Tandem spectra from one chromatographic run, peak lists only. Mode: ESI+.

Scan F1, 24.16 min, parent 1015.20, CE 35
[639.21 = 999 | 839.25 = 869 | 755.43 = 527 | 983.63 = 386 | 940.34 = 316 | 693.04 = 292 | 748.44 = 150]

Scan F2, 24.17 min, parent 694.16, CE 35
[676.06 = 999 | 662.15 = 980 | 445.83 = 978 | 537.19 = 710 | 428.21 = 653 | 546.32 = 577 | 536.53 = 473 | 484.25 = 437 | 532.23 = 385 | 279.08 = 354 | 491.22 = 329 | 658.35 = 312 | 442.95 = 251 | 518.29 = 223 | 549.48 = 213 | 446.50 = 185 | 293.14 = 175 | 466.32 = 159 | 484.89 = 146 | 392.19 = 146 | 643.40 = 144 | 237.31 = 130 | 573.27 = 130 | 393.66 = 127 | 397.19 = 114 | 596.43 = 108 | 455.22 = 96 | 357.18 = 89]

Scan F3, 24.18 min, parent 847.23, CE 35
[347.05 = 999 | 389.16 = 182 | 338.93 = 123 | 332.12 = 117 | 509.16 = 104 | 828.76 = 82 | 321.29 = 57 | 685.05 = 46]

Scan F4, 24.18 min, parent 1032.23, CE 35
[973.85 = 999 | 832.31 = 882 | 777.49 = 578 | 331.33 = 303 | 329.10 = 235 | 893.17 = 168 | 625.55 = 167 | 852.55 = 155]

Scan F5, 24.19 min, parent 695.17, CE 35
[663.17 = 999 | 676.75 = 704 | 651.25 = 301 | 480.62 = 264 | 659.22 = 261 | 446.35 = 232 | 519.03 = 216 | 658.35 = 207 | 619.27 = 201 | 543.23 = 201 | 485.89 = 197 | 581.77 = 191 | 521.33 = 167 | 677.47 = 154 | 667.74 = 151 | 650.15 = 147 | 678.92 = 142 | 631.49 = 125 | 485.21 = 124 | 641.36 = 122 | 336.14 = 122 | 255.30 = 119 | 617.94 = 116 | 627.32 = 109 | 597.62 = 107 | 371.27 = 105 | 410.97 = 99 | 409.94 = 94]

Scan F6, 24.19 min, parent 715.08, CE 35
[654.79 = 999 | 582.83 = 705 | 540.84 = 430 | 409.08 = 340 | 367.15 = 248 | 450.97 = 206 | 480.87 = 176 | 550.73 = 170 | 594.80 = 168 | 522.70 = 158 | 468.77 = 99 | 532.82 = 90 | 654.05 = 81 | 305.15 = 73 | 478.79 = 62 | 419.07 = 59 | 697.24 = 40]

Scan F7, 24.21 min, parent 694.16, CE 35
[676.26 = 999 | 321.15 = 658 | 629.31 = 482 | 658.17 = 438 | 553.93 = 419 | 662.07 = 403 | 444.32 = 289 | 292.97 = 271 | 644.22 = 265 | 427.80 = 259 | 320.17 = 240 | 446.17 = 228 | 443.03 = 227 | 484.34 = 227 | 482.70 = 192 | 657.01 = 166 | 613.52 = 159 | 512.07 = 156 | 428.43 = 150 | 502.61 = 125 | 618.40 = 121 | 210.43 = 119 | 547.13 = 115 | 288.15 = 102 | 279.12 = 99 | 671.59 = 98 | 358.06 = 97 | 336.32 = 88]

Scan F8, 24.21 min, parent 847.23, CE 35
[347.13 = 999 | 829.11 = 199 | 339.12 = 133 | 491.24 = 124 | 332.14 = 93 | 509.22 = 86 | 389.45 = 78 | 685.07 = 58 | 772.49 = 42 | 824.22 = 41]

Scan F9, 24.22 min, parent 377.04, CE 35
[308.97 = 999 | 308.06 = 381]

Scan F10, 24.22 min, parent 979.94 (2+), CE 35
[1272.85 = 999 | 1189.26 = 818 | 936.11 = 747 | 930.65 = 648 | 539.64 = 566 | 1402.51 = 436 | 924.99 = 383 | 902.09 = 257 | 846.12 = 250 | 763.15 = 229 | 400.28 = 69]

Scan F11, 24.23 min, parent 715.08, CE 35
[654.72 = 999 | 582.77 = 615 | 540.86 = 326 | 408.98 = 286 | 594.67 = 221 | 550.82 = 205 | 367.18 = 178 | 450.88 = 169 | 480.76 = 134 | 468.62 = 115 | 522.65 = 89 | 532.85 = 82 | 490.66 = 67 | 595.32 = 62 | 377.00 = 46 | 332.95 = 45 | 494.88 = 43 | 305.02 = 41]

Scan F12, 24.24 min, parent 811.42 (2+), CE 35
[736.78 = 999 | 680.27 = 569 | 737.47 = 363 | 788.57 = 282 | 1165.60 = 233 | 666.46 = 226 | 722.91 = 193 | 680.97 = 178 | 1222.61 = 111 | 793.64 = 100 | 1164.53 = 76 | 1065.49 = 72 | 1066.44 = 55 | 727.93 = 52 | 1166.52 = 50]

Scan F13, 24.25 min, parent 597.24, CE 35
[349.28 = 999 | 247.10 = 532 | 348.31 = 472 | 527.14 = 381 | 576.12 = 362 | 472.68 = 312 | 347.21 = 236 | 385.25 = 211 | 587.11 = 182 | 428.29 = 166 | 560.98 = 147 | 579.23 = 147 | 422.97 = 145 | 338.12 = 144 | 436.06 = 144 | 569.27 = 140 | 550.70 = 132 | 453.50 = 131 | 421.20 = 125 | 493.19 = 117 | 330.02 = 114 | 434.10 = 111 | 378.54 = 104 | 405.21 = 93 | 535.07 = 85 | 264.84 = 80 | 512.62 = 80 | 201.37 = 77]

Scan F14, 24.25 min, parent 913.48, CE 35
[555.09 = 999 | 869.48 = 795 | 500.35 = 552 | 796.33 = 548 | 622.22 = 460 | 698.47 = 303 | 759.65 = 166 | 822.69 = 151 | 858.65 = 130 | 718.70 = 101]

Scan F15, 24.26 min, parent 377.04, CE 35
[308.95 = 999 | 307.97 = 354]

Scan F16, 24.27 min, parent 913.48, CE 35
[881.17 = 999 | 554.40 = 505 | 845.08 = 402 | 867.00 = 243 | 895.26 = 181 | 705.35 = 171 | 869.52 = 155 | 587.65 = 147 | 751.48 = 127 | 609.03 = 85 | 590.34 = 81 | 737.03 = 81 | 457.25 = 54]

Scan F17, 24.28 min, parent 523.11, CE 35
[347.13 = 999]

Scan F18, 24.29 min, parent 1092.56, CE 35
[912.53 = 999 | 821.33 = 727 | 831.06 = 516 | 731.95 = 165]

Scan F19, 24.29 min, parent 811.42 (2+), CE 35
[736.91 = 999 | 680.20 = 358 | 1165.50 = 144 | 788.30 = 134 | 680.88 = 124 | 722.74 = 104 | 666.21 = 88 | 793.56 = 80 | 1164.44 = 77 | 1222.49 = 57 | 737.92 = 56 | 1066.42 = 51 | 788.98 = 50 | 723.52 = 41 | 666.99 = 40]

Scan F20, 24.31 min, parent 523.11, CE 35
[347.07 = 999]

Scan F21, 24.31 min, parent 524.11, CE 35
[348.12 = 999 | 347.10 = 705]

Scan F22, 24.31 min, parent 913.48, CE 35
[756.48 = 999 | 299.87 = 500 | 720.87 = 440 | 824.76 = 326 | 792.34 = 326 | 555.06 = 286 | 664.35 = 284 | 895.36 = 240 | 805.64 = 240 | 316.05 = 220 | 677.29 = 64 | 725.06 = 45]

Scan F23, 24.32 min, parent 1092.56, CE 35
[919.44 = 999 | 930.27 = 446 | 1064.69 = 400 | 1048.56 = 283 | 1058.81 = 247 | 340.29 = 98 | 916.65 = 86 | 915.97 = 63]

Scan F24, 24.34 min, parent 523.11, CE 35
[347.07 = 999]

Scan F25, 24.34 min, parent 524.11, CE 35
[348.08 = 999 | 347.08 = 515]

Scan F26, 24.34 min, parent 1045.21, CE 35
[847.47 = 999 | 835.86 = 970 | 697.26 = 952 | 813.18 = 798 | 875.19 = 775 | 865.44 = 435 | 870.23 = 386 | 882.43 = 290]

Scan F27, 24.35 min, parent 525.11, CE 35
[348.14 = 999 | 349.14 = 796 | 347.10 = 605]

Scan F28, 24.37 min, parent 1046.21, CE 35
[1027.88 = 999 | 840.01 = 903 | 600.22 = 690]

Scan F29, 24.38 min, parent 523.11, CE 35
[347.11 = 999]

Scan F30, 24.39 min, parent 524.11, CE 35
[347.15 = 999 | 348.10 = 878]

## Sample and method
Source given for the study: Spinacia oleracea
MS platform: LTQ-FT (Thermo Fisher Scientific)
Run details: tissue: leaf; cultivar: Nihon; organism: Spinacia oleracea
Study: Comparison of leaf metabolites among spinach varieties
Repository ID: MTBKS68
